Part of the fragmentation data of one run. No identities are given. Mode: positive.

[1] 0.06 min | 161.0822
x 79.0294, intensity 17 | x 93.0449, intensity 60 | x 95.0605, intensity 18 | x 96.0445, intensity 24 | x 111.0557, intensity 10 | x 119.0606, intensity 23 | x 120.0558, intensity 95 | x 121.0636, intensity 28 | x 134.0715, intensity 19 | x 161.0826, intensity 100

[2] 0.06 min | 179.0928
x 95.0605, intensity 27 | x 105.0699, intensity 3 | x 110.0715, intensity 3 | x 119.0855, intensity 2 | x 120.0559, intensity 6 | x 133.1014, intensity 5 | x 137.0825, intensity 100 | x 161.0825, intensity 3 | x 161.0966, intensity 2 | x 179.0931, intensity 13

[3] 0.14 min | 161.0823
x 79.0294, intensity 9 | x 93.0449, intensity 57 | x 95.0605, intensity 16 | x 96.0445, intensity 21 | x 111.0554, intensity 9 | x 119.0606, intensity 19 | x 120.0559, intensity 84 | x 121.0637, intensity 27 | x 134.0714, intensity 17 | x 161.0827, intensity 100

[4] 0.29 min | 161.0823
x 79.0293, intensity 11 | x 92.0496, intensity 9 | x 93.0450, intensity 53 | x 95.0606, intensity 18 | x 96.0446, intensity 19 | x 119.0606, intensity 19 | x 120.0559, intensity 77 | x 121.0637, intensity 26 | x 134.0715, intensity 16 | x 161.0827, intensity 100

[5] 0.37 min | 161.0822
x 79.0294, intensity 14 | x 92.0495, intensity 11 | x 93.0449, intensity 60 | x 95.0606, intensity 19 | x 96.0445, intensity 23 | x 119.0604, intensity 19 | x 120.0558, intensity 87 | x 121.0636, intensity 25 | x 134.0716, intensity 19 | x 161.0827, intensity 100

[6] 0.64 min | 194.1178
x 86.0967, intensity 1 | x 107.0492, intensity 2 | x 121.0888, intensity 2 | x 131.0704, intensity 1 | x 132.0738, intensity 3 | x 135.0443, intensity 35 | x 162.0915, intensity 1 | x 176.1070, intensity 2 | x 194.1178, intensity 100

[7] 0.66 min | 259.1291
x 170.0813, intensity 1 | x 184.0846, intensity 14 | x 185.0924, intensity 4 | x 199.1079, intensity 3 | x 212.0790, intensity 3 | x 213.0875, intensity 7 | x 223.1085, intensity 5 | x 241.1172, intensity 2 | x 244.1057, intensity 24 | x 259.1277, intensity 100

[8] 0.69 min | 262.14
x 152.0703, intensity 22 | x 170.0627, intensity 29 | x 188.1073, intensity 24 | x 202.1233, intensity 40 | x 216.1029, intensity 36 | x 216.1398, intensity 29 | x 218.1188, intensity 33 | x 244.0967, intensity 20 | x 244.1348, intensity 100 | x 244.1705, intensity 15

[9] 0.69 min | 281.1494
x 123.0798, intensity 1 | x 126.0552, intensity 2 | x 138.0553, intensity 3 | x 186.0765, intensity 3 | x 204.0868, intensity 5 | x 245.1288, intensity 20 | x 249.1197, intensity 1 | x 263.1040, intensity 3 | x 263.1393, intensity 19 | x 281.1507, intensity 100

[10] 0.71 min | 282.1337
x 149.0965, intensity 8 | x 151.0758, intensity 8 | x 178.0863, intensity 14 | x 191.1074, intensity 4 | x 194.1180, intensity 10 | x 224.0921, intensity 13 | x 236.1283, intensity 30 | x 240.1234, intensity 4 | x 246.1315, intensity 5 | x 282.1345, intensity 100

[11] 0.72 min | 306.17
x 130.0863, intensity 2 | x 152.0720, intensity 1 | x 181.0501, intensity 1 | x 206.1174, intensity 1 | x 217.0381, intensity 1 | x 243.0258, intensity 1 | x 262.1796, intensity 1 | x 274.1290, intensity 1 | x 289.1180, intensity 1 | x 306.1705, intensity 100

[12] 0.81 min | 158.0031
x 78.9973, intensity 6 | x 84.9599, intensity 8 | x 97.0078, intensity 43 | x 102.9704, intensity 3 | x 106.9921, intensity 31 | x 111.9685, intensity 2 | x 120.9809, intensity 2 | x 125.0027, intensity 100 | x 148.0188, intensity 3

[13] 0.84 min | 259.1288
x 170.0815, intensity 1 | x 184.0845, intensity 12 | x 185.0925, intensity 3 | x 199.1080, intensity 1 | x 212.0794, intensity 3 | x 213.0874, intensity 7 | x 223.1084, intensity 4 | x 241.1192, intensity 1 | x 244.1057, intensity 22 | x 259.1289, intensity 100

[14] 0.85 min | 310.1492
x 84.0447, intensity 7 | x 98.0603, intensity 6 | x 102.0551, intensity 10 | x 116.0708, intensity 40 | x 146.0815, intensity 19 | x 176.0927, intensity 6 | x 242.1028, intensity 10 | x 260.1130, intensity 27 | x 278.1235, intensity 100 | x 310.1503, intensity 45

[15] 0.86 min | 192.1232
x 84.0447, intensity 25 | x 86.0603, intensity 9 | x 98.0602, intensity 24 | x 100.0759, intensity 6 | x 102.0551, intensity 8 | x 118.0865, intensity 100 | x 128.0708, intensity 6 | x 142.0866, intensity 15 | x 160.0972, intensity 60 | x 192.1233, intensity 45

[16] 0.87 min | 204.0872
x 84.0446, intensity 16 | x 96.0446, intensity 9 | x 97.0286, intensity 5 | x 98.0602, intensity 10 | x 126.0552, intensity 37 | x 138.0552, intensity 100 | x 144.0658, intensity 31 | x 168.0658, intensity 14 | x 186.0764, intensity 7 | x 204.0867, intensity 6

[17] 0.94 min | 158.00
x 78.9973, intensity 5 | x 97.0078, intensity 44 | x 98.0603, intensity 3 | x 106.9921, intensity 33 | x 125.0028, intensity 100 | x 148.0186, intensity 3

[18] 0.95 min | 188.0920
x 83.0494, intensity 35 | x 84.0446, intensity 50 | x 85.0286, intensity 72 | x 111.0443, intensity 84 | x 126.0552, intensity 28 | x 128.0708, intensity 100 | x 129.0548, intensity 24 | x 146.0814, intensity 21 | x 170.0815, intensity 30 | x 188.0920, intensity 23

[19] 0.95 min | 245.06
x 84.0447, intensity 1 | x 110.0601, intensity 2 | x 124.0762, intensity 1 | x 126.0553, intensity 2 | x 138.0546, intensity 1 | x 144.0655, intensity 2 | x 199.1116, intensity 2 | x 212.0958, intensity 1 | x 227.1054, intensity 1 | x 245.0634, intensity 100

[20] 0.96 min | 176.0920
x 84.0446, intensity 100 | x 97.0078, intensity 5 | x 106.9921, intensity 6 | x 116.0708, intensity 74 | x 125.0027, intensity 19 | x 144.0658, intensity 47 | x 144.1021, intensity 17 | x 158.0815, intensity 10 | x 159.0656, intensity 11 | x 176.0919, intensity 10

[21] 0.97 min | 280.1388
x 104.0708, intensity 12 | x 110.0604, intensity 9 | x 126.0552, intensity 15 | x 146.0813, intensity 15 | x 152.0714, intensity 10 | x 168.0654, intensity 10 | x 170.0816, intensity 13 | x 212.0924, intensity 20 | x 230.1026, intensity 37 | x 248.1131, intensity 100

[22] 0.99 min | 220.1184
x 83.0494, intensity 29 | x 85.0286, intensity 100 | x 110.0603, intensity 18 | x 111.0443, intensity 89 | x 126.0552, intensity 20 | x 128.0708, intensity 89 | x 129.0548, intensity 45 | x 146.0815, intensity 24 | x 170.0815, intensity 70 | x 188.0921, intensity 63

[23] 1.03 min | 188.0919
x 83.0494, intensity 39 | x 84.0447, intensity 100 | x 85.0286, intensity 60 | x 110.0602, intensity 19 | x 111.0443, intensity 67 | x 126.0552, intensity 29 | x 128.0708, intensity 70 | x 146.0814, intensity 22 | x 170.0814, intensity 31 | x 188.0924, intensity 25

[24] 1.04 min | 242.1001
x 124.0756, intensity 2 | x 182.1175, intensity 3 | x 192.0640, intensity 2 | x 201.0730, intensity 6 | x 210.0741, intensity 3 | x 210.1128, intensity 2 | x 224.0563, intensity 2 | x 224.0911, intensity 2 | x 224.1281, intensity 3 | x 242.0999, intensity 100

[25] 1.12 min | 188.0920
x 83.0494, intensity 42 | x 84.0446, intensity 100 | x 85.0287, intensity 18 | x 110.0602, intensity 28 | x 111.0443, intensity 52 | x 126.0551, intensity 47 | x 128.0708, intensity 97 | x 146.0814, intensity 21 | x 170.0813, intensity 47 | x 188.0919, intensity 31

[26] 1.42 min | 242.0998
x 84.0811, intensity 1 | x 104.8998, intensity 1 | x 136.0755, intensity 1 | x 154.0863, intensity 1 | x 182.0804, intensity 2 | x 182.1170, intensity 3 | x 224.0903, intensity 2 | x 224.1258, intensity 2 | x 225.1209, intensity 1 | x 242.0995, intensity 100

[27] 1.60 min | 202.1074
x 75.0444, intensity 66 | x 84.0446, intensity 100 | x 97.0649, intensity 25 | x 99.0442, intensity 39 | x 100.0757, intensity 21 | x 110.0602, intensity 25 | x 125.0600, intensity 26 | x 126.0551, intensity 33 | x 142.0864, intensity 49 | x 202.1073, intensity 54

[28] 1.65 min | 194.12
x 107.0491, intensity 1 | x 121.0888, intensity 3 | x 135.0442, intensity 25 | x 141.9708, intensity 1 | x 142.9783, intensity 2 | x 149.0599, intensity 1 | x 170.9735, intensity 3 | x 176.0709, intensity 1 | x 176.1065, intensity 2 | x 194.1177, intensity 100

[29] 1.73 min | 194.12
x 107.0495, intensity 2 | x 121.0887, intensity 2 | x 135.0442, intensity 31 | x 141.9706, intensity 1 | x 147.1170, intensity 1 | x 149.0600, intensity 1 | x 170.9731, intensity 3 | x 176.0706, intensity 1 | x 176.1066, intensity 2 | x 194.1177, intensity 100

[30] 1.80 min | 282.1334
x 149.0968, intensity 9 | x 151.0754, intensity 9 | x 178.0865, intensity 15 | x 191.1066, intensity 4 | x 194.1174, intensity 7 | x 224.0926, intensity 12 | x 236.1280, intensity 28 | x 240.1232, intensity 6 | x 264.1238, intensity 5 | x 282.1337, intensity 100

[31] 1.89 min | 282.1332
x 149.0961, intensity 9 | x 151.0754, intensity 10 | x 160.0759, intensity 4 | x 178.0864, intensity 15 | x 191.1064, intensity 5 | x 194.1176, intensity 12 | x 224.0922, intensity 14 | x 236.1283, intensity 27 | x 240.1231, intensity 6 | x 282.1338, intensity 100

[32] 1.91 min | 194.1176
x 107.0493, intensity 3 | x 135.0441, intensity 41 | x 142.9790, intensity 2 | x 147.1171, intensity 4 | x 149.0600, intensity 1 | x 166.0866, intensity 2 | x 170.9733, intensity 2 | x 176.0709, intensity 1 | x 176.1066, intensity 3 | x 194.1176, intensity 100

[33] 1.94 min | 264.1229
x 84.0445, intensity 5 | x 126.0552, intensity 9 | x 128.0708, intensity 5 | x 154.0504, intensity 3 | x 196.0970, intensity 3 | x 214.1074, intensity 5 | x 218.1188, intensity 4 | x 232.1179, intensity 5 | x 246.1115, intensity 12 | x 264.1235, intensity 100

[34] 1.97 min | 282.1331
x 149.0963, intensity 8 | x 151.0755, intensity 9 | x 178.0864, intensity 14 | x 191.1066, intensity 7 | x 194.1176, intensity 11 | x 222.1128, intensity 4 | x 224.0921, intensity 14 | x 236.1283, intensity 29 | x 240.1233, intensity 6 | x 282.1337, intensity 100

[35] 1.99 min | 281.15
x 119.0857, intensity 1 | x 123.0793, intensity 1 | x 136.0762, intensity 2 | x 207.1129, intensity 1 | x 235.1068, intensity 2 | x 245.1288, intensity 24 | x 249.0867, intensity 1 | x 263.1023, intensity 5 | x 263.1385, intensity 21 | x 281.1494, intensity 100

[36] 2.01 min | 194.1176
x 107.0493, intensity 3 | x 135.0442, intensity 40 | x 142.9782, intensity 2 | x 147.1170, intensity 9 | x 148.1124, intensity 2 | x 166.0866, intensity 4 | x 170.9735, intensity 2 | x 176.0714, intensity 2 | x 176.1072, intensity 5 | x 194.1178, intensity 100

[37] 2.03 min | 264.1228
x 84.0447, intensity 4 | x 126.0553, intensity 5 | x 128.0708, intensity 5 | x 154.0504, intensity 3 | x 160.1125, intensity 3 | x 214.1071, intensity 6 | x 218.1174, intensity 5 | x 232.1174, intensity 4 | x 246.1117, intensity 9 | x 264.1235, intensity 100

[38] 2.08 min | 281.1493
x 119.0857, intensity 1 | x 221.1290, intensity 1 | x 235.1071, intensity 1 | x 236.0921, intensity 1 | x 245.1288, intensity 25 | x 263.1031, intensity 3 | x 263.1391, intensity 21 | x 264.0864, intensity 1 | x 264.1230, intensity 1 | x 281.1496, intensity 100

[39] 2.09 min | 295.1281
x 161.0963, intensity 5 | x 231.1127, intensity 5 | x 233.1287, intensity 5 | x 249.1228, intensity 5 | x 259.1071, intensity 5 | x 263.1018, intensity 6 | x 277.1182, intensity 26 | x 277.1537, intensity 6 | x 278.1034, intensity 6 | x 295.1292, intensity 100

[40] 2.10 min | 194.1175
x 107.0494, intensity 3 | x 135.0442, intensity 39 | x 148.0759, intensity 2 | x 148.1121, intensity 2 | x 162.0912, intensity 1 | x 166.0865, intensity 1 | x 170.9737, intensity 2 | x 176.0705, intensity 2 | x 176.1069, intensity 8 | x 194.1178, intensity 100

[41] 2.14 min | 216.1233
x 98.0602, intensity 42 | x 113.0598, intensity 19 | x 124.0759, intensity 11 | x 125.0598, intensity 13 | x 140.0708, intensity 35 | x 142.0865, intensity 12 | x 156.1021, intensity 19 | x 184.0971, intensity 13 | x 198.0763, intensity 17 | x 216.1230, intensity 100

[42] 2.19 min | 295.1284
x 231.1126, intensity 4 | x 232.0976, intensity 4 | x 233.1299, intensity 6 | x 249.1228, intensity 8 | x 251.1392, intensity 5 | x 263.1037, intensity 6 | x 277.1178, intensity 25 | x 277.1511, intensity 5 | x 278.1023, intensity 6 | x 295.1292, intensity 100

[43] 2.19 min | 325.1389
x 110.0604, intensity 6 | x 124.0759, intensity 5 | x 261.1241, intensity 8 | x 262.1068, intensity 7 | x 279.1331, intensity 11 | x 289.1161, intensity 9 | x 307.0895, intensity 11 | x 307.1285, intensity 38 | x 308.1128, intensity 8 | x 325.1402, intensity 100

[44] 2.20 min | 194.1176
x 107.0490, intensity 2 | x 134.0964, intensity 1 | x 135.0442, intensity 39 | x 148.1119, intensity 2 | x 162.0915, intensity 2 | x 166.0864, intensity 1 | x 170.9734, intensity 1 | x 176.0710, intensity 2 | x 176.1070, intensity 8 | x 194.1178, intensity 100

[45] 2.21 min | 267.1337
x 105.0700, intensity 4 | x 147.0812, intensity 5 | x 161.0961, intensity 4 | x 221.1288, intensity 6 | x 222.1119, intensity 7 | x 231.1134, intensity 6 | x 249.0874, intensity 7 | x 249.1234, intensity 25 | x 250.1066, intensity 8 | x 267.1347, intensity 100

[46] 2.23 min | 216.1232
x 98.0601, intensity 100 | x 113.0597, intensity 36 | x 124.0759, intensity 20 | x 125.0598, intensity 25 | x 140.0707, intensity 63 | x 142.0863, intensity 25 | x 156.1022, intensity 38 | x 166.0864, intensity 22 | x 184.0969, intensity 30 | x 216.1225, intensity 41

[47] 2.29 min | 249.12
x 172.0972, intensity 5 | x 189.1032, intensity 5 | x 203.1209, intensity 9 | x 204.1228, intensity 6 | x 214.1228, intensity 6 | x 231.0406, intensity 6 | x 231.0772, intensity 5 | x 231.1144, intensity 49 | x 231.1495, intensity 100 | x 232.0971, intensity 5

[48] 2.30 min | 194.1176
x 107.0493, intensity 3 | x 124.0504, intensity 1 | x 135.0442, intensity 40 | x 148.1119, intensity 2 | x 162.0916, intensity 3 | x 166.0860, intensity 3 | x 170.9727, intensity 2 | x 176.0713, intensity 2 | x 176.1071, intensity 10 | x 194.1171, intensity 100

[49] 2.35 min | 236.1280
x 172.1119, intensity 10 | x 174.1279, intensity 7 | x 176.0709, intensity 4 | x 176.1071, intensity 4 | x 190.1222, intensity 6 | x 200.1071, intensity 29 | x 218.0833, intensity 7 | x 218.1178, intensity 41 | x 218.1546, intensity 4 | x 236.1287, intensity 100

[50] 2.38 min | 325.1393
x 220.0975, intensity 8 | x 261.1200, intensity 8 | x 262.1069, intensity 9 | x 279.1338, intensity 21 | x 289.1163, intensity 12 | x 293.1137, intensity 7 | x 307.0890, intensity 7 | x 307.1277, intensity 42 | x 308.1137, intensity 12 | x 325.1401, intensity 100

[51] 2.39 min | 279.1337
x 124.0759, intensity 3 | x 219.1132, intensity 2 | x 229.0975, intensity 2 | x 233.1332, intensity 3 | x 247.1079, intensity 4 | x 261.0861, intensity 4 | x 261.1232, intensity 14 | x 262.1076, intensity 3 | x 262.1440, intensity 3 | x 279.1348, intensity 100

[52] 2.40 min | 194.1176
x 107.0493, intensity 2 | x 124.0507, intensity 4 | x 135.0442, intensity 40 | x 148.1115, intensity 2 | x 162.0914, intensity 8 | x 166.0854, intensity 2 | x 170.9737, intensity 2 | x 176.0704, intensity 3 | x 176.1069, intensity 8 | x 194.1170, intensity 100

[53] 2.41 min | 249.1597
x 176.1077, intensity 3 | x 188.1441, intensity 3 | x 203.1178, intensity 3 | x 205.1339, intensity 3 | x 214.1226, intensity 8 | x 217.0971, intensity 3 | x 231.0416, intensity 5 | x 231.1129, intensity 8 | x 231.1495, intensity 100 | x 249.1611, intensity 36

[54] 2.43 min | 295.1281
x 231.1124, intensity 13 | x 232.0962, intensity 6 | x 233.1286, intensity 5 | x 249.1247, intensity 10 | x 251.1396, intensity 5 | x 263.1036, intensity 5 | x 277.1178, intensity 39 | x 277.1525, intensity 7 | x 278.1019, intensity 5 | x 295.1288, intensity 100

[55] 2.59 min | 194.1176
x 86.0966, intensity 2 | x 107.0495, intensity 2 | x 134.0963, intensity 3 | x 135.0441, intensity 37 | x 162.0914, intensity 15 | x 176.0693, intensity 2 | x 176.1067, intensity 4 | x 181.0578, intensity 3 | x 181.0745, intensity 3 | x 194.1179, intensity 100

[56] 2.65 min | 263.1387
x 176.1071, intensity 3 | x 203.1200, intensity 3 | x 217.1372, intensity 3 | x 219.1491, intensity 3 | x 231.1131, intensity 25 | x 245.0939, intensity 3 | x 245.1293, intensity 12 | x 246.0763, intensity 2 | x 246.1118, intensity 2 | x 263.1396, intensity 100

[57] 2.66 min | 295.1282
x 86.0965, intensity 14 | x 231.1136, intensity 6 | x 232.0968, intensity 7 | x 249.1231, intensity 16 | x 250.1043, intensity 6 | x 263.1029, intensity 9 | x 277.1180, intensity 38 | x 277.1531, intensity 9 | x 278.1027, intensity 8 | x 295.1294, intensity 100

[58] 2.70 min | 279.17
x 163.0867, intensity 6 | x 174.0914, intensity 8 | x 174.1278, intensity 8 | x 202.1228, intensity 65 | x 230.1180, intensity 22 | x 234.1488, intensity 6 | x 247.1072, intensity 7 | x 261.1232, intensity 22 | x 262.1437, intensity 100 | x 279.1723, intensity 58

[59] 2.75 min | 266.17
x 176.1070, intensity 13 | x 204.1027, intensity 14 | x 206.0807, intensity 16 | x 206.1170, intensity 16 | x 220.0968, intensity 31 | x 220.1324, intensity 24 | x 221.0936, intensity 20 | x 221.1288, intensity 13 | x 248.0899, intensity 60 | x 248.1287, intensity 100

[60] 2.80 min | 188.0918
x 82.0289, intensity 4 | x 86.0602, intensity 17 | x 96.0444, intensity 16 | x 114.0551, intensity 44 | x 128.0707, intensity 100 | x 142.0501, intensity 4 | x 142.0864, intensity 8 | x 146.0813, intensity 83 | x 156.0656, intensity 39 | x 188.0918, intensity 10

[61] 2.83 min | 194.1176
x 84.0811, intensity 3 | x 86.0966, intensity 7 | x 135.0442, intensity 41 | x 144.1020, intensity 4 | x 150.0914, intensity 6 | x 161.1282, intensity 3 | x 170.9726, intensity 3 | x 176.0689, intensity 3 | x 176.1071, intensity 7 | x 194.1175, intensity 100

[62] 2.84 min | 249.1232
x 188.0928, intensity 3 | x 189.1030, intensity 3 | x 203.1207, intensity 7 | x 204.1021, intensity 3 | x 216.0900, intensity 7 | x 217.0979, intensity 3 | x 231.1132, intensity 100 | x 231.1508, intensity 4 | x 232.0973, intensity 3 | x 249.1239, intensity 91

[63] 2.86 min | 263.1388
x 144.0806, intensity 3 | x 158.0964, intensity 9 | x 174.0915, intensity 3 | x 203.0832, intensity 3 | x 213.1024, intensity 12 | x 216.1030, intensity 8 | x 231.1131, intensity 17 | x 245.0946, intensity 4 | x 245.1291, intensity 19 | x 263.1396, intensity 100

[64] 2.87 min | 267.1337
x 120.0809, intensity 19 | x 124.0758, intensity 7 | x 204.1016, intensity 9 | x 205.0601, intensity 8 | x 221.0832, intensity 9 | x 232.0962, intensity 8 | x 235.1082, intensity 17 | x 249.1239, intensity 32 | x 250.1069, intensity 22 | x 267.1353, intensity 100

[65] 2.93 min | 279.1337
x 217.1356, intensity 4 | x 233.1317, intensity 6 | x 234.1124, intensity 4 | x 235.1445, intensity 4 | x 247.1074, intensity 7 | x 261.0501, intensity 3 | x 261.1231, intensity 21 | x 261.1588, intensity 4 | x 262.1064, intensity 4 | x 279.1344, intensity 100

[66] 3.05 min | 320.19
x 124.0758, intensity 1 | x 176.1434, intensity 2 | x 246.1499, intensity 1 | x 275.1393, intensity 1 | x 302.1043, intensity 2 | x 302.1430, intensity 3 | x 302.1761, intensity 2 | x 303.0990, intensity 1 | x 303.1342, intensity 2 | x 320.1861, intensity 100

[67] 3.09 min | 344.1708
x 202.1227, intensity 40 | x 214.1077, intensity 17 | x 220.1336, intensity 16 | x 230.1170, intensity 13 | x 248.1280, intensity 18 | x 262.1437, intensity 26 | x 266.1388, intensity 21 | x 280.1539, intensity 43 | x 308.1490, intensity 23 | x 326.1598, intensity 100

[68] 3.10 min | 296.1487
x 149.0963, intensity 15 | x 165.0913, intensity 15 | x 191.1065, intensity 10 | x 192.1020, intensity 10 | x 208.1334, intensity 10 | x 215.0548, intensity 9 | x 238.1076, intensity 10 | x 250.1438, intensity 27 | x 278.1032, intensity 9 | x 296.1497, intensity 100

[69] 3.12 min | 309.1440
x 180.1021, intensity 7 | x 246.1127, intensity 7 | x 247.1448, intensity 11 | x 263.1399, intensity 11 | x 265.1542, intensity 15 | x 277.1194, intensity 10 | x 291.0955, intensity 11 | x 291.1332, intensity 31 | x 292.1187, intensity 11 | x 309.1446, intensity 100

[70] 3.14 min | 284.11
x 107.0856, intensity 16 | x 151.0756, intensity 10 | x 192.1019, intensity 23 | x 210.1495, intensity 8 | x 220.0970, intensity 10 | x 238.1076, intensity 24 | x 266.1023, intensity 100 | x 266.1496, intensity 9 | x 266.1718, intensity 9 | x 284.1131, intensity 36

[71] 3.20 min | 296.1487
x 149.0963, intensity 16 | x 165.0912, intensity 15 | x 191.1066, intensity 9 | x 192.1020, intensity 11 | x 208.1334, intensity 10 | x 215.0553, intensity 9 | x 238.1076, intensity 11 | x 250.1075, intensity 5 | x 250.1438, intensity 28 | x 296.1494, intensity 100

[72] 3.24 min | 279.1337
x 147.0918, intensity 85 | x 188.1074, intensity 10 | x 203.1184, intensity 16 | x 216.1024, intensity 9 | x 234.1124, intensity 8 | x 247.1079, intensity 40 | x 247.1437, intensity 7 | x 261.1234, intensity 23 | x 262.1071, intensity 8 | x 279.1342, intensity 100

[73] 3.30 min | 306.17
x 152.0710, intensity 5 | x 156.1022, intensity 2 | x 260.1293, intensity 2 | x 260.1649, intensity 3 | x 262.1806, intensity 5 | x 274.1449, intensity 2 | x 288.1248, intensity 5 | x 288.1604, intensity 6 | x 288.1955, intensity 2 | x 306.1703, intensity 100

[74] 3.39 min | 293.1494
x 159.1171, intensity 4 | x 233.1295, intensity 10 | x 247.1436, intensity 4 | x 248.1284, intensity 4 | x 261.1236, intensity 8 | x 275.1020, intensity 5 | x 275.1387, intensity 21 | x 275.1751, intensity 4 | x 276.1226, intensity 8 | x 293.1505, intensity 100

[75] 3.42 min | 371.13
x 173.0965, intensity 52 | x 189.0914, intensity 48 | x 201.0913, intensity 55 | x 261.1115, intensity 64 | x 271.0970, intensity 57 | x 289.1075, intensity 100 | x 307.1175, intensity 84 | x 317.1025, intensity 58 | x 335.1132, intensity 96 | x 353.1250, intensity 91

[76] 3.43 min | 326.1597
x 88.0394, intensity 20 | x 94.0652, intensity 8 | x 95.0856, intensity 10 | x 140.0707, intensity 8 | x 186.0762, intensity 6 | x 216.1385, intensity 6 | x 234.1489, intensity 8 | x 280.1542, intensity 84 | x 308.1495, intensity 8 | x 326.1600, intensity 100

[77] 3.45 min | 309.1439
x 189.0908, intensity 7 | x 203.1061, intensity 8 | x 249.1252, intensity 7 | x 263.1398, intensity 13 | x 264.1229, intensity 26 | x 277.1185, intensity 15 | x 291.0933, intensity 9 | x 291.1325, intensity 37 | x 292.1178, intensity 16 | x 309.1441, intensity 100

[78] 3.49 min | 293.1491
x 124.0758, intensity 3 | x 219.1132, intensity 3 | x 233.1299, intensity 6 | x 247.1436, intensity 4 | x 248.1282, intensity 6 | x 261.1235, intensity 9 | x 275.1014, intensity 4 | x 275.1384, intensity 17 | x 276.1227, intensity 4 | x 293.1500, intensity 100

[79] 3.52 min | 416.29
x 89.0599, intensity 100 | x 133.0861, intensity 81 | x 177.1123, intensity 27 | x 317.1026, intensity 8 | x 317.1396, intensity 6 | x 353.1236, intensity 6 | x 363.1072, intensity 11 | x 371.2281, intensity 51 | x 381.1146, intensity 12 | x 399.1218, intensity 8

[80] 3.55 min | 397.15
x 213.0915, intensity 42 | x 227.1074, intensity 44 | x 273.1125, intensity 43 | x 287.1284, intensity 54 | x 315.1226, intensity 80 | x 333.0976, intensity 67 | x 333.1354, intensity 79 | x 361.1340, intensity 61 | x 379.1040, intensity 48 | x 379.1455, intensity 100

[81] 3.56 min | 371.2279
x 89.0598, intensity 100 | x 133.0860, intensity 66 | x 177.1126, intensity 15 | x 215.1076, intensity 9 | x 243.1021, intensity 9 | x 261.1112, intensity 8 | x 289.1075, intensity 14 | x 307.1182, intensity 15 | x 335.1137, intensity 14 | x 353.1273, intensity 14

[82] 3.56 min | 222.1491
x 99.0441, intensity 5 | x 106.0652, intensity 5 | x 108.0808, intensity 12 | x 122.0966, intensity 6 | x 150.0915, intensity 25 | x 179.1066, intensity 5 | x 194.1176, intensity 6 | x 194.1539, intensity 5 | x 204.1386, intensity 13 | x 222.1491, intensity 100

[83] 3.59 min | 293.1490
x 159.1168, intensity 3 | x 204.1388, intensity 3 | x 233.1315, intensity 3 | x 247.1436, intensity 7 | x 248.1286, intensity 8 | x 261.1238, intensity 8 | x 275.1022, intensity 5 | x 275.1383, intensity 14 | x 276.1225, intensity 4 | x 293.1504, intensity 100

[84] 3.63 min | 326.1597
x 85.0649, intensity 8 | x 88.0394, intensity 34 | x 174.0911, intensity 7 | x 175.0754, intensity 10 | x 206.1176, intensity 10 | x 207.1017, intensity 13 | x 234.1125, intensity 8 | x 266.1386, intensity 23 | x 308.1132, intensity 12 | x 326.1601, intensity 100

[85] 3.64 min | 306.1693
x 96.0808, intensity 10 | x 205.0859, intensity 3 | x 214.0871, intensity 2 | x 228.1386, intensity 7 | x 256.1341, intensity 8 | x 260.1650, intensity 5 | x 274.1096, intensity 2 | x 274.1438, intensity 15 | x 288.1595, intensity 14 | x 306.1699, intensity 100

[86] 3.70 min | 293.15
x 124.0758, intensity 4 | x 163.0869, intensity 6 | x 206.1037, intensity 6 | x 230.1176, intensity 4 | x 248.1279, intensity 9 | x 261.1239, intensity 11 | x 275.1000, intensity 5 | x 275.1384, intensity 13 | x 276.1219, intensity 7 | x 293.1514, intensity 100

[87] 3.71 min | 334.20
x 166.0502, intensity 1 | x 226.0712, intensity 1 | x 228.1036, intensity 1 | x 288.1268, intensity 2 | x 302.1476, intensity 1 | x 306.1339, intensity 1 | x 316.1209, intensity 3 | x 316.1637, intensity 2 | x 316.1931, intensity 2 | x 334.2017, intensity 100

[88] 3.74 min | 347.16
x 241.0990, intensity 18 | x 242.1034, intensity 6 | x 283.1338, intensity 5 | x 301.1457, intensity 6 | x 315.0991, intensity 5 | x 315.1336, intensity 94 | x 315.1673, intensity 5 | x 329.1072, intensity 7 | x 329.1471, intensity 11 | x 347.1610, intensity 100

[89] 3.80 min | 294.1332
x 202.0852, intensity 11 | x 216.1008, intensity 7 | x 230.0816, intensity 11 | x 234.1121, intensity 12 | x 248.1275, intensity 11 | x 262.1070, intensity 82 | x 276.0876, intensity 9 | x 276.1240, intensity 22 | x 276.1968, intensity 7 | x 294.1337, intensity 100

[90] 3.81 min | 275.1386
x 161.1326, intensity 4 | x 214.1228, intensity 11 | x 215.1051, intensity 5 | x 229.1202, intensity 4 | x 230.1169, intensity 3 | x 231.1143, intensity 3 | x 243.1130, intensity 3 | x 257.1277, intensity 8 | x 258.1125, intensity 28 | x 275.1390, intensity 100

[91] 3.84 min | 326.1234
x 206.0811, intensity 24 | x 234.1133, intensity 23 | x 248.0916, intensity 61 | x 262.1091, intensity 31 | x 266.1026, intensity 100 | x 280.1187, intensity 34 | x 290.1031, intensity 21 | x 308.1131, intensity 77 | x 308.1495, intensity 32 | x 326.1231, intensity 84

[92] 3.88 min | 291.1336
x 124.0759, intensity 30 | x 215.1184, intensity 6 | x 228.1022, intensity 5 | x 245.1291, intensity 58 | x 246.1126, intensity 7 | x 247.1441, intensity 6 | x 259.1078, intensity 7 | x 273.1238, intensity 23 | x 274.1074, intensity 11 | x 291.1336, intensity 100

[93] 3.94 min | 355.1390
x 189.0915, intensity 50 | x 203.1065, intensity 65 | x 231.1013, intensity 52 | x 245.1174, intensity 62 | x 273.1126, intensity 80 | x 291.1235, intensity 97 | x 301.1073, intensity 47 | x 319.1188, intensity 86 | x 337.1324, intensity 100 | x 355.1434, intensity 83

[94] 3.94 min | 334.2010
x 130.0863, intensity 1 | x 176.1435, intensity 1 | x 182.1183, intensity 1 | x 190.1593, intensity 1 | x 288.1256, intensity 1 | x 288.1943, intensity 2 | x 316.1211, intensity 2 | x 316.1568, intensity 2 | x 316.1905, intensity 14 | x 334.2017, intensity 100

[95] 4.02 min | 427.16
x 245.1176, intensity 43 | x 285.1127, intensity 48 | x 299.1277, intensity 44 | x 317.1330, intensity 43 | x 345.1338, intensity 94 | x 363.1495, intensity 62 | x 373.1296, intensity 46 | x 391.1420, intensity 84 | x 409.1567, intensity 100 | x 427.1571, intensity 61

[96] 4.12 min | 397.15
x 227.1067, intensity 56 | x 269.1173, intensity 45 | x 273.1124, intensity 53 | x 287.1280, intensity 48 | x 315.1226, intensity 79 | x 333.1348, intensity 76 | x 361.1285, intensity 80 | x 365.1324, intensity 42 | x 379.1416, intensity 100 | x 397.1526, intensity 89

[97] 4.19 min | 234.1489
x 117.0699, intensity 8 | x 143.0856, intensity 3 | x 160.1122, intensity 81 | x 174.1276, intensity 2 | x 202.1220, intensity 4 | x 216.1014, intensity 2 | x 216.1382, intensity 2 | x 219.1258, intensity 3 | x 234.1489, intensity 100

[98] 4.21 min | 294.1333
x 150.0915, intensity 19 | x 202.1224, intensity 10 | x 230.1180, intensity 10 | x 234.1120, intensity 13 | x 248.1275, intensity 19 | x 258.1123, intensity 24 | x 262.1074, intensity 25 | x 276.0876, intensity 9 | x 276.1236, intensity 60 | x 294.1338, intensity 100

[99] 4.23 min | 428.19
x 329.1382, intensity 59 | x 347.1152, intensity 56 | x 347.1507, intensity 73 | x 365.1232, intensity 47 | x 375.1476, intensity 69 | x 392.1366, intensity 51 | x 393.1096, intensity 83 | x 393.1623, intensity 100 | x 410.1428, intensity 60 | x 411.1281, intensity 52

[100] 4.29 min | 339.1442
x 187.1120, intensity 59 | x 201.0909, intensity 57 | x 215.1069, intensity 66 | x 229.1222, intensity 65 | x 257.1170, intensity 62 | x 275.1285, intensity 93 | x 293.1395, intensity 59 | x 303.1235, intensity 76 | x 307.1277, intensity 80 | x 321.1372, intensity 100

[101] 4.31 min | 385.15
x 201.0912, intensity 62 | x 215.1071, intensity 59 | x 257.1174, intensity 60 | x 261.1103, intensity 71 | x 289.1070, intensity 65 | x 293.1032, intensity 60 | x 303.1224, intensity 100 | x 321.1338, intensity 90 | x 349.1288, intensity 99 | x 367.1389, intensity 100

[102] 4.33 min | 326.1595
x 95.0856, intensity 35 | x 161.0963, intensity 20 | x 175.1119, intensity 31 | x 193.1224, intensity 16 | x 202.1227, intensity 17 | x 203.1067, intensity 25 | x 248.1283, intensity 24 | x 266.1392, intensity 16 | x 280.1539, intensity 48 | x 326.1596, intensity 100

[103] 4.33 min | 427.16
x 285.1123, intensity 63 | x 299.1275, intensity 73 | x 303.1227, intensity 59 | x 317.1385, intensity 73 | x 331.1183, intensity 58 | x 345.1339, intensity 100 | x 363.1460, intensity 90 | x 391.1399, intensity 72 | x 409.1531, intensity 85 | x 427.1565, intensity 77

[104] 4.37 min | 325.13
x 150.0777, intensity 81 | x 173.0964, intensity 57 | x 219.1008, intensity 50 | x 233.1154, intensity 49 | x 247.0953, intensity 58 | x 261.1118, intensity 84 | x 279.1240, intensity 57 | x 289.1074, intensity 52 | x 307.1205, intensity 82 | x 325.1309, intensity 100

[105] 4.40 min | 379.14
x 269.1173, intensity 23 | x 287.1292, intensity 22 | x 315.1232, intensity 34 | x 333.1349, intensity 30 | x 343.1187, intensity 22 | x 347.1223, intensity 25 | x 347.1618, intensity 23 | x 361.1321, intensity 35 | x 361.1708, intensity 28 | x 379.1418, intensity 100

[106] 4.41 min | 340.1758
x 88.0394, intensity 20 | x 95.0856, intensity 18 | x 166.0863, intensity 14 | x 169.0497, intensity 14 | x 202.1227, intensity 18 | x 259.0804, intensity 16 | x 262.1439, intensity 16 | x 280.1540, intensity 58 | x 294.1700, intensity 32 | x 340.1767, intensity 100

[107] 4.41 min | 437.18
x 267.1019, intensity 42 | x 313.1435, intensity 45 | x 327.1233, intensity 45 | x 355.1578, intensity 48 | x 359.1122, intensity 40 | x 373.1250, intensity 80 | x 391.1375, intensity 42 | x 401.1252, intensity 48 | x 419.1270, intensity 100 | x 419.1869, intensity 87

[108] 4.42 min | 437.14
x 313.1070, intensity 18 | x 327.1238, intensity 17 | x 345.1356, intensity 21 | x 355.1550, intensity 21 | x 373.1302, intensity 24 | x 391.1384, intensity 17 | x 401.1678, intensity 23 | x 419.1274, intensity 38 | x 419.1879, intensity 23 | x 437.1440, intensity 100

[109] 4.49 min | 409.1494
x 211.1483, intensity 34 | x 299.1281, intensity 26 | x 327.1234, intensity 32 | x 331.1203, intensity 26 | x 345.1357, intensity 40 | x 363.1451, intensity 35 | x 373.1265, intensity 33 | x 377.1316, intensity 28 | x 391.1388, intensity 47 | x 409.1508, intensity 100

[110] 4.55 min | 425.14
x 301.1076, intensity 37 | x 315.1233, intensity 36 | x 343.1199, intensity 39 | x 343.1533, intensity 32 | x 347.1111, intensity 35 | x 361.1288, intensity 53 | x 389.1162, intensity 32 | x 407.1294, intensity 62 | x 407.1779, intensity 33 | x 425.1438, intensity 100

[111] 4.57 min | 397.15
x 227.1070, intensity 46 | x 273.1122, intensity 52 | x 287.1278, intensity 48 | x 315.1220, intensity 56 | x 319.1193, intensity 49 | x 333.1336, intensity 78 | x 351.1458, intensity 46 | x 361.1289, intensity 64 | x 379.1402, intensity 74 | x 397.1497, intensity 100

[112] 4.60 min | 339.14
x 173.0961, intensity 54 | x 215.1070, intensity 61 | x 229.1219, intensity 58 | x 233.1170, intensity 51 | x 257.1169, intensity 60 | x 275.1284, intensity 100 | x 293.1397, intensity 55 | x 303.1230, intensity 74 | x 307.1276, intensity 67 | x 321.1355, intensity 98

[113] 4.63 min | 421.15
x 283.1328, intensity 14 | x 311.1271, intensity 15 | x 339.1237, intensity 14 | x 357.1350, intensity 21 | x 375.1429, intensity 17 | x 385.1723, intensity 16 | x 389.1266, intensity 15 | x 403.1359, intensity 26 | x 403.1829, intensity 16 | x 421.1508, intensity 100

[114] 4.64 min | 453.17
x 283.1324, intensity 62 | x 311.1271, intensity 76 | x 315.1227, intensity 62 | x 329.1386, intensity 67 | x 343.1537, intensity 61 | x 371.1524, intensity 100 | x 389.1270, intensity 75 | x 417.1596, intensity 81 | x 435.1728, intensity 99 | x 447.3476, intensity 68

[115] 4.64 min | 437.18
x 285.1129, intensity 63 | x 327.1234, intensity 62 | x 355.1563, intensity 63 | x 373.1245, intensity 89 | x 373.1721, intensity 70 | x 391.1369, intensity 66 | x 401.1678, intensity 72 | x 405.1719, intensity 58 | x 419.1349, intensity 100 | x 419.1847, intensity 89

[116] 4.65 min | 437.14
x 313.1065, intensity 18 | x 313.1435, intensity 18 | x 327.1274, intensity 18 | x 327.1587, intensity 19 | x 373.1257, intensity 23 | x 391.1377, intensity 20 | x 401.1658, intensity 24 | x 419.1254, intensity 30 | x 419.1844, intensity 25 | x 437.1435, intensity 100

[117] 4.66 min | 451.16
x 341.1397, intensity 21 | x 345.1352, intensity 19 | x 369.1333, intensity 24 | x 373.1296, intensity 19 | x 387.1447, intensity 31 | x 415.1356, intensity 24 | x 419.1390, intensity 21 | x 433.1480, intensity 42 | x 447.3484, intensity 20 | x 451.1597, intensity 100

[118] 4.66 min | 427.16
x 257.1171, intensity 51 | x 303.1228, intensity 54 | x 331.1181, intensity 69 | x 345.1341, intensity 85 | x 349.1306, intensity 53 | x 363.1465, intensity 72 | x 373.1279, intensity 50 | x 391.1373, intensity 84 | x 409.1494, intensity 74 | x 427.1574, intensity 100

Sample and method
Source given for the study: environmental samples
MS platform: Q Exactive
Study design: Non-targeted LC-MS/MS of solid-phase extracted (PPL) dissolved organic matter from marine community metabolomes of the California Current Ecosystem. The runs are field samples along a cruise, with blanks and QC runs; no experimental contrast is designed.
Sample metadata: method: C18 reverse phase, positive ESI, Q Exactive; extract: PPL solid-phase extraction, methanol elution; material: seawater dissolved organic matter
Dataset: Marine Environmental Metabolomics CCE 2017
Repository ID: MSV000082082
